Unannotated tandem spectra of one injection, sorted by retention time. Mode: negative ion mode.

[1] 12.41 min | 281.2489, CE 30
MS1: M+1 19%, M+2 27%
97.030|1
281.249|100

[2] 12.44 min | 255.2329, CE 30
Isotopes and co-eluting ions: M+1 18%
97.027|1
255.233|100

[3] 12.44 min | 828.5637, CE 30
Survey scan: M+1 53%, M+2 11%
78.959|33
96.970|12
152.996|28
223.001|14
241.012|55
241.217|92
288.292|100
377.209|15
746.511|7
828.567|90

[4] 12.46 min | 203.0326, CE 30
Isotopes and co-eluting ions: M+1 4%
59.014|4
97.030|1
121.030|100
160.893|3
203.035|2

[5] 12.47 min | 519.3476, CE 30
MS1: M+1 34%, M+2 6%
88.941|14
97.032|69
181.863|13
201.984|14
220.169|13
233.053|13
242.878|14
346.795|15
434.290|14
459.325|100

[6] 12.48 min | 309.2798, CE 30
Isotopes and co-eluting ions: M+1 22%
97.031|2
309.280|100

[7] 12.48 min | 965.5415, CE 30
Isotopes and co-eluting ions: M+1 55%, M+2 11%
78.959|25
152.996|25
223.002|12
241.012|53
281.249|73
297.039|11
303.233|58
417.241|19
579.294|22
883.538|100

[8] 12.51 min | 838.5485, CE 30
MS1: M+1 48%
78.959|14
97.030|57
125.098|60
129.092|20
171.103|100
199.135|19
201.114|41
201.819|16
227.203|42
255.233|95

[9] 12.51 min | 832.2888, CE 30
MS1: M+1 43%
59.014|100
78.959|7
97.029|11
97.035|5
152.996|20
223.078|5
281.249|35
282.280|45
417.244|7
502.013|6

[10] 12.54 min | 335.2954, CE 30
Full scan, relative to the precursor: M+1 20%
97.027|1
97.034|1
335.296|100

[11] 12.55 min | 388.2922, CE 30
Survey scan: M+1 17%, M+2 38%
51.016|3
97.028|11
97.034|6
98.113|3
104.021|100
177.205|4
263.856|3
283.264|77
349.010|4

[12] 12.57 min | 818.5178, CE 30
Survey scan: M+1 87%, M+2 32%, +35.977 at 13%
59.014|100
78.959|3
87.953|3
97.030|4
141.017|96
227.202|5
281.250|3
769.286|3

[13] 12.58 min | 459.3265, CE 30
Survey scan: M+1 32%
51.036|1
51.039|5
97.027|1
97.033|1
403.263|1
459.327|100

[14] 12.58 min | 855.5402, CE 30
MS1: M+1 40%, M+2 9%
97.031|3
140.955|2
152.996|2
176.813|2
195.902|2
235.019|2
281.249|100
375.988|2
773.536|24
825.590|2

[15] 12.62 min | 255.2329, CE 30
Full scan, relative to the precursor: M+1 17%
71.918|1
255.233|100

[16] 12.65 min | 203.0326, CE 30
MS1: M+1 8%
59.014|4
97.028|2
121.030|100
160.893|2
203.034|2

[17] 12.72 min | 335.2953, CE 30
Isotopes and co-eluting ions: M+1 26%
59.013|1
97.030|1
335.296|100

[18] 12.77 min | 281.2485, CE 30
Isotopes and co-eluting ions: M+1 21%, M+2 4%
97.033|2
281.249|100

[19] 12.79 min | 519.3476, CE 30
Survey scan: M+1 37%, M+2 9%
51.039|5
67.937|3
97.032|14
118.031|3
459.327|100
459.376|2
488.774|3

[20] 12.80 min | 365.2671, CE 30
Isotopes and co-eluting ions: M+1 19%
59.014|12
97.032|5
201.915|1
201.934|1
283.264|100
365.268|24

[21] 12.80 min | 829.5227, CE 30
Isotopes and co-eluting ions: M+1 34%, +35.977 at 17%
59.014|25
97.031|10
141.017|28
152.996|16
253.217|6
255.233|59
281.249|100
408.170|5
635.075|6
747.522|57

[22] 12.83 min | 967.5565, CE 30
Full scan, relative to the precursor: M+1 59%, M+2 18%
78.959|17
97.030|10
152.996|18
223.001|13
241.012|49
283.264|65
303.233|43
419.258|12
581.308|12
885.553|100

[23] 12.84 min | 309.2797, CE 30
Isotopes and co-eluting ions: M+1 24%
97.029|3
249.805|1
309.280|100

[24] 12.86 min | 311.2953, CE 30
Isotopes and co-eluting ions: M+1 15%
183.012|1
311.296|100

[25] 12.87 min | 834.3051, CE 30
59.014|8
78.959|26
96.970|6
152.996|45
283.265|100
284.295|5
327.233|8
419.257|32
437.267|11
747.497|24

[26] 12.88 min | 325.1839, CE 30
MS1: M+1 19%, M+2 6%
59.014|1
65.983|1
97.027|2
97.034|1
183.012|3
200.837|1
200.853|1
237.225|1
258.866|1
325.184|100

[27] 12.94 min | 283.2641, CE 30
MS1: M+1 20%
97.029|1
283.264|100

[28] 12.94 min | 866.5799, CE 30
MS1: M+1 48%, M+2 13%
125.097|41
157.124|14
168.043|6
171.103|61
187.098|6
197.118|5
199.134|19
201.113|24
229.145|6
255.233|100

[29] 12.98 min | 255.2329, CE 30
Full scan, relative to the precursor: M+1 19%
255.178|1
255.233|100

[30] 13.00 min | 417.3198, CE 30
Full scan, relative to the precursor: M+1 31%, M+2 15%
59.014|10
97.028|22
104.021|9
105.017|99
121.967|5
124.139|5
201.111|10
270.075|6
311.296|100
312.299|13

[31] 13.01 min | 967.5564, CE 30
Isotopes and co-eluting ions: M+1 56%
78.959|30
97.032|15
152.996|23
223.001|13
241.012|55
283.264|88
303.233|52
419.256|12
581.310|14
885.555|100

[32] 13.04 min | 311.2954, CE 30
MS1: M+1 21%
97.031|1
311.296|100

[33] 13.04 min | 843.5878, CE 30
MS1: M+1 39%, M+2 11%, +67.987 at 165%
59.014|93
78.959|6
97.030|2
141.017|100
168.043|5
687.547|11
693.144|1

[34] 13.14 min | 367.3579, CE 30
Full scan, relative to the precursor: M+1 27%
97.029|2
201.860|1
367.358|100

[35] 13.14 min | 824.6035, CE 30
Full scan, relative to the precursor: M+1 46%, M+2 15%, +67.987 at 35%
59.014|11
78.959|8
97.031|3
121.029|6
168.043|5
227.202|100
255.233|38
283.264|9
688.546|4
750.569|41

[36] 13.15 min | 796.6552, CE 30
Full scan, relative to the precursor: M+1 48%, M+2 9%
59.014|5
71.916|10
71.920|3
78.959|66
97.030|5
122.986|4
168.043|65
405.274|4
570.683|2
722.618|100

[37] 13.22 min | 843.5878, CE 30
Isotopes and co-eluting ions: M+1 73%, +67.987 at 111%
59.014|92
78.959|5
97.031|22
141.017|100
400.004|4
403.313|4
481.813|4
687.544|8
798.109|4
828.588|4

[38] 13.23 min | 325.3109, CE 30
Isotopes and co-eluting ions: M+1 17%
97.031|2
166.857|1
183.011|1
196.976|1
209.229|1
316.071|1
325.311|100

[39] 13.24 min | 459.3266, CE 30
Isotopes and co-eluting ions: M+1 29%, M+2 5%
51.039|5
97.030|1
108.867|1
272.905|1
459.327|100

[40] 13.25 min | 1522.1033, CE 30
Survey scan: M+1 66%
152.996|9
227.202|16
253.217|75
255.233|36
281.249|35
283.264|18
284.268|9
702.517|9
716.525|100
789.550|8

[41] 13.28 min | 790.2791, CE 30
59.014|28
78.959|3
168.043|3
224.070|3
227.202|13
253.217|100
255.233|44
281.248|24
284.267|3
716.525|34

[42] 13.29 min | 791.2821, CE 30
59.014|37
227.202|14
228.205|6
253.217|100
254.221|55
255.233|44
256.236|25
281.248|19
282.252|16
717.528|46

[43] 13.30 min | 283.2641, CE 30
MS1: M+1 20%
97.028|1
283.264|100

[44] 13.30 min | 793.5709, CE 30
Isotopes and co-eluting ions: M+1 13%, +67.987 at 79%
59.014|15
61.988|100
253.217|30
254.221|36
255.226|20
256.237|15
257.239|9
281.249|8
282.252|8
719.535|22

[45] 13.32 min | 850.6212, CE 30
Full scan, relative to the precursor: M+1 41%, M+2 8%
59.014|14
78.959|15
97.030|16
227.202|41
241.012|7
253.217|100
255.233|26
281.248|30
282.252|6
776.584|57

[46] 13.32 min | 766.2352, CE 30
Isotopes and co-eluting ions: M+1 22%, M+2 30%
59.014|22
227.202|61
228.205|48
253.218|97
255.233|100
256.236|40
257.239|28
281.248|23
692.514|33
716.525|33

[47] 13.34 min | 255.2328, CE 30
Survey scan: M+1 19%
97.028|1
255.233|100

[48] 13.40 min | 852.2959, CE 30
59.014|20
97.026|3
97.033|4
121.030|100
125.097|5
171.103|10
201.113|3
253.217|13
255.233|9
716.523|3

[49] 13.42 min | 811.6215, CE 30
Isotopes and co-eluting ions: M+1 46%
59.014|12
78.959|3
152.996|2
168.044|3
241.217|39
283.264|2
287.286|2
288.293|100
466.294|2
737.584|24

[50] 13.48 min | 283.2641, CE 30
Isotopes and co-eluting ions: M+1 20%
97.031|1
283.264|100

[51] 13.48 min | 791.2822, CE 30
59.014|67
168.043|6
227.202|8
253.217|100
254.221|66
255.233|42
256.237|27
281.249|14
282.252|10
717.528|46

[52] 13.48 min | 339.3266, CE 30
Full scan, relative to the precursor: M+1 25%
183.013|1
339.327|100

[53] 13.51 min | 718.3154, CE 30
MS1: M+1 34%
59.014|100
61.988|1
97.032|5
253.217|3
254.220|2
255.233|5
256.237|1
281.248|3
312.290|5
344.905|1

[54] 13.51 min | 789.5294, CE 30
78.959|93
152.996|70
168.043|52
281.249|67
282.252|46
283.265|97
284.269|58
327.233|24
702.518|55
715.578|100

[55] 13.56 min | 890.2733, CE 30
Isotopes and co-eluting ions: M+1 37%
78.959|40
152.996|39
241.012|74
281.249|75
283.265|75
284.262|100
307.265|71
308.268|50
327.232|39
816.560|36

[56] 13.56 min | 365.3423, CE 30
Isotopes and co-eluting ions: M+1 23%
283.264|2
365.343|100

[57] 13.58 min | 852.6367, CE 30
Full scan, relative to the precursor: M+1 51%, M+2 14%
78.959|3
97.031|2
121.029|3
168.043|2
227.202|5
255.233|100
522.355|1
540.367|2
778.599|26

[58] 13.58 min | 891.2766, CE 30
78.959|39
152.996|35
223.002|18
241.012|75
281.249|25
283.264|96
285.263|13
309.280|100
311.295|17
419.256|20

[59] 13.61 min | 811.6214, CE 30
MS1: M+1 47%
59.014|12
78.959|2
97.028|3
168.043|2
201.889|2
224.069|2
241.217|38
287.286|2
288.293|100
737.583|24

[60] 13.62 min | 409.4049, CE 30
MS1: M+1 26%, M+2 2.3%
97.030|1
409.405|100

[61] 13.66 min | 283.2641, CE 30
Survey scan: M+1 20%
97.027|1
283.264|100

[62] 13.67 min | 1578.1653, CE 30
168.043|3
224.069|2
253.217|8
255.233|42
281.248|100
283.264|3
480.309|4
744.555|97
759.519|1
818.593|3

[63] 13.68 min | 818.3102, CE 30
59.014|40
78.959|2
168.043|3
224.070|2
253.217|8
255.233|45
281.249|100
283.264|3
480.310|3
744.556|33

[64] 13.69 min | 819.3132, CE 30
59.014|100
60.017|6
168.043|5
253.217|10
254.221|5
255.233|44
256.236|26
281.249|98
282.252|64
745.559|44

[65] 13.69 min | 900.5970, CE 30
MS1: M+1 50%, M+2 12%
97.030|5
141.017|100
201.816|1
255.234|1
281.249|6

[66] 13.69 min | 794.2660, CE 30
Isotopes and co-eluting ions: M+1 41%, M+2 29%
59.014|16
227.203|8
253.218|5
255.233|100
256.236|71
257.239|21
281.249|50
305.248|5
720.546|31
744.557|13

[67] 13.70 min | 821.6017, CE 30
59.014|20
61.018|4
61.988|100
255.233|8
256.236|12
257.239|4
281.249|17
282.252|22
283.256|13
747.565|10

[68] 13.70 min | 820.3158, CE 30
59.014|100
60.017|13
61.018|8
255.233|27
256.236|25
257.240|8
281.249|62
282.252|59
283.255|24
746.562|34

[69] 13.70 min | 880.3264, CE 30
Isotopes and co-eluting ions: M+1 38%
121.030|100
255.233|3
281.248|4
806.621|1

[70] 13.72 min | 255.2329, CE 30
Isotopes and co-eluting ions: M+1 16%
255.178|1
255.233|100
255.289|1

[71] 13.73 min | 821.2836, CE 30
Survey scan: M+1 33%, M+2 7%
59.014|34
60.017|5
61.018|5
61.988|100
255.233|7
256.237|8
281.248|13
282.252|15
283.255|11
747.566|9

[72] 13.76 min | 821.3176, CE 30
59.014|29
60.017|6
61.018|7
61.988|100
255.233|5
256.237|4
281.248|11
282.252|13
283.256|8
747.563|6

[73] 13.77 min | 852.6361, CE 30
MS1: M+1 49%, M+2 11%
78.959|4
97.027|6
97.034|3
208.793|2
227.202|9
255.233|100
303.233|15
329.249|6
540.367|3
778.595|44

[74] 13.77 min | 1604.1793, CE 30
168.043|2
224.070|2
253.217|6
255.233|17
281.249|100
283.265|2
480.309|1
506.326|2
744.556|37
770.573|39

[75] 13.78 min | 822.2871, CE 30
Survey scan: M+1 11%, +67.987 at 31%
59.014|8
60.017|2
61.018|2
61.988|100
97.027|3
281.249|8
282.251|4
283.257|3
284.266|2
748.571|2

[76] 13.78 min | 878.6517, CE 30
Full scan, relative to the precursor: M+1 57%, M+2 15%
78.959|4
97.027|5
97.034|3
168.043|4
253.218|14
255.233|73
281.249|100
329.249|5
566.381|3
804.614|61

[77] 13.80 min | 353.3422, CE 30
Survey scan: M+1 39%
97.027|1
97.033|1
353.342|100

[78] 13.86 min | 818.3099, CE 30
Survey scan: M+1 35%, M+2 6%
59.014|100
97.026|1
97.033|3
201.891|1
253.218|2
255.233|6
281.249|13
312.291|5
744.558|4

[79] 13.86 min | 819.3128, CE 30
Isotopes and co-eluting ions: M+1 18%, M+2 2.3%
59.014|100
60.017|7
97.032|4
253.217|3
255.233|7
256.237|3
281.248|14
282.253|11
313.294|3
745.555|7

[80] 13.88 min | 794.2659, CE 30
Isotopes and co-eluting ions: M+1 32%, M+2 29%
97.031|88
234.771|48
255.233|100
281.249|72

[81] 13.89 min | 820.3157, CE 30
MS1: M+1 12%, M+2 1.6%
59.014|100
60.017|13
61.018|8
97.028|5
255.233|8
256.237|7
281.249|15
282.252|13
283.256|7
746.561|11

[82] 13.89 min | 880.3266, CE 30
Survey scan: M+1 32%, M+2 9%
97.027|2
97.034|1
121.030|100
255.233|1
281.250|1

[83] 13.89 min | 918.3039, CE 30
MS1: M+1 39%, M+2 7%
97.027|4
97.032|4
165.950|3
200.936|3
312.291|100
399.482|3
420.441|3
602.933|3

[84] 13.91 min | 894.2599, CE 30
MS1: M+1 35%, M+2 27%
78.959|17
97.031|14
281.248|37
283.264|84
303.234|51
309.278|38
329.248|100
331.265|36
508.339|14
820.587|85

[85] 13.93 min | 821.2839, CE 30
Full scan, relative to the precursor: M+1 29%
59.014|31
61.018|7
61.988|100
97.030|6
255.233|13
256.237|8
281.248|7
282.253|8
283.261|7
747.572|8

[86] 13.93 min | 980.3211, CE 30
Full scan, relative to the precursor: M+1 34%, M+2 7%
72.787|1
121.030|100

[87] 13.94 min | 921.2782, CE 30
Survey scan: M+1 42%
78.959|31
82.072|20
97.032|100
98.915|21
152.995|24
180.034|22
314.296|40
407.093|25
555.234|26
679.941|24

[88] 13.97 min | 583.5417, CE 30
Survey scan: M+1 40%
59.014|100
71.894|5
71.899|7
97.029|4
210.224|5
253.205|2
254.215|2
272.136|2

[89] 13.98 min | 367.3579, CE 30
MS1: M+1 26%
367.262|1
367.358|100
367.455|1

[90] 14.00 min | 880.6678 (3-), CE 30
255.233|93
281.248|2
283.264|12
331.265|3
550.388|3
568.398|7
744.551|1
806.630|100
821.590|1
880.665|2

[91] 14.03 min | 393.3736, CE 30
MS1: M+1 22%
393.374|100

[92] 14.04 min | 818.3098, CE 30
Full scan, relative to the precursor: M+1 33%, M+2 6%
59.014|100
78.959|1
97.029|2
168.043|1
253.218|1
255.233|6
281.248|15
312.291|4
744.559|3

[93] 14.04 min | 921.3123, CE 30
78.959|61
97.031|100
152.996|54
253.148|51
282.893|51
314.301|78
329.251|70
378.313|66
394.422|58
416.397|55

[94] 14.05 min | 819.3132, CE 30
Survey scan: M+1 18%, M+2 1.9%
59.014|100
60.017|7
97.027|3
255.233|5
256.237|3
281.249|14
282.252|9
312.292|2
313.294|3
745.549|6

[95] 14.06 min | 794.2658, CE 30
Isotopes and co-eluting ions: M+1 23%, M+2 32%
97.033|29
255.233|22
281.249|39
283.264|85
284.268|74
285.272|40
329.248|72
330.252|100
331.255|73
333.280|42

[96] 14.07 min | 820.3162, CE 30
59.014|35
60.017|3
78.959|2
97.030|2
168.043|3
255.233|100
281.250|3
282.253|3
283.264|43
746.571|30

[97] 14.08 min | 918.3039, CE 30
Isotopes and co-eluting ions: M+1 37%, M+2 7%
90.034|6
97.029|32
97.035|12
97.109|6
111.952|5
312.291|100
340.792|6
363.913|7
529.668|6
781.948|7

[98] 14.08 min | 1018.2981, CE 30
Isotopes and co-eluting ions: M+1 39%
74.059|2
312.291|100
312.328|4
383.209|2

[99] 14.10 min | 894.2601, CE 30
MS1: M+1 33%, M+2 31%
70.949|21
97.026|41
97.033|100
131.923|26
201.836|33
283.267|28
562.941|28

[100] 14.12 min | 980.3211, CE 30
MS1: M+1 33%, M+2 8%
97.030|4
121.030|100

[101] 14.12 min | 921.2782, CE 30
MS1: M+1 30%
78.959|30
97.031|100
152.996|21
289.815|16
313.294|17
367.358|31
368.362|30
527.662|18
607.339|18
650.877|20

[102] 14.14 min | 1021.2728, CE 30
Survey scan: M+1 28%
97.031|100
117.954|15
130.998|15
163.106|15
290.123|17
589.538|17
710.070|18
932.959|19
937.035|16

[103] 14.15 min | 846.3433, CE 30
59.014|14
78.959|2
168.043|3
224.069|2
255.233|8
281.249|100
283.264|34
309.280|14
508.341|2
772.590|34

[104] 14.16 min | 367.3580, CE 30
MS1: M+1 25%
97.026|1
97.033|1
367.358|100

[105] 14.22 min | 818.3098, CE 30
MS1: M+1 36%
59.014|100
97.033|1
253.218|2
255.233|6
267.234|1
281.249|15
295.265|1
312.291|4
744.559|5

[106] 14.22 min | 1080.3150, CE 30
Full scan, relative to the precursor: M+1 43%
97.030|2
121.030|100

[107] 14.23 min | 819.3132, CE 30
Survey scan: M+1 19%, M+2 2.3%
59.014|100
60.017|5
253.218|2
255.233|7
256.237|4
281.249|14
282.252|10
312.293|2
313.295|2
745.556|6

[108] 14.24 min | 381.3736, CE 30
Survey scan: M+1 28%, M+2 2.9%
97.028|1
381.374|100

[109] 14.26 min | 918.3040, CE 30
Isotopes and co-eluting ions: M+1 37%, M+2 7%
97.027|60
97.034|29
109.142|9
204.041|10
204.061|29
237.059|10
298.944|10
312.290|100
816.883|12

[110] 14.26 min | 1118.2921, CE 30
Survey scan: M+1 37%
97.031|35
97.871|6
120.925|6
234.911|7
244.086|6
312.291|100
356.436|6
723.908|6
1003.453|7

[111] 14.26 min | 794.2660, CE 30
78.959|3
140.012|5
196.038|4
283.264|58
303.232|11
305.250|7
311.296|7
331.264|100
333.280|5
480.311|4

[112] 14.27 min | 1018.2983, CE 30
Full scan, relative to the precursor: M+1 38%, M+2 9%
79.403|5
97.033|32
202.520|10
202.537|7
216.683|6
312.291|100
345.433|6
906.668|6

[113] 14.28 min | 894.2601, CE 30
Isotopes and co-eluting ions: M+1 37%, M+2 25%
78.959|7
97.031|27
121.030|100
281.249|31
309.282|13
329.251|10
367.359|16
509.603|7
758.615|14
873.539|7

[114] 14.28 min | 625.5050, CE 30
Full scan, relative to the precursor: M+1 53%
59.014|100
95.864|2
97.029|3
97.035|2
108.126|2
308.297|5
309.300|4
410.110|3
565.538|12

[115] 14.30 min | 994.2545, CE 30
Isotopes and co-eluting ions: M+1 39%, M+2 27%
97.032|100
306.356|22
490.794|25
563.244|23

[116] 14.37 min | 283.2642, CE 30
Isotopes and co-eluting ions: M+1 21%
97.028|1
283.264|100

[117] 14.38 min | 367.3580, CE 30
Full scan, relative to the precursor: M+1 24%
97.028|3
97.034|1
202.275|1
367.358|100

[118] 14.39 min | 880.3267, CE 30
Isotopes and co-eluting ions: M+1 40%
95.878|2
97.029|9
121.030|100
234.858|1
255.233|11
281.246|2
329.248|2
637.564|2
733.635|2
806.626|4

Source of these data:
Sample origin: Mus musculus
Acquired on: Thermo Q Exactive Plus Orbitrap
Preparation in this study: Cell pellets extracted with methyl-tert-butyl ether in HCl/methanol with SPLASH lipid standards; organic phase dried. Reversed-phase C18 LC (Vanquish Horizon), Q Exactive Plus, positive and negative modes, ddMS2.
Study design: Mouse N2A cells lacking Piezo1 were transfected with an empty tdTomato vector (mock), TMEM120A or TMEM120B. Lipid profiles were compared to test whether TMEM120A changes cellular lipid content, which could explain its inhibition of PIEZO2 channels.
Time: 48 hours after transfection
Strain: N2A Piezo1 knockout cell line
Method: negative ionization, reversed phase lipidomics
Material: Neuro2A cells
Project: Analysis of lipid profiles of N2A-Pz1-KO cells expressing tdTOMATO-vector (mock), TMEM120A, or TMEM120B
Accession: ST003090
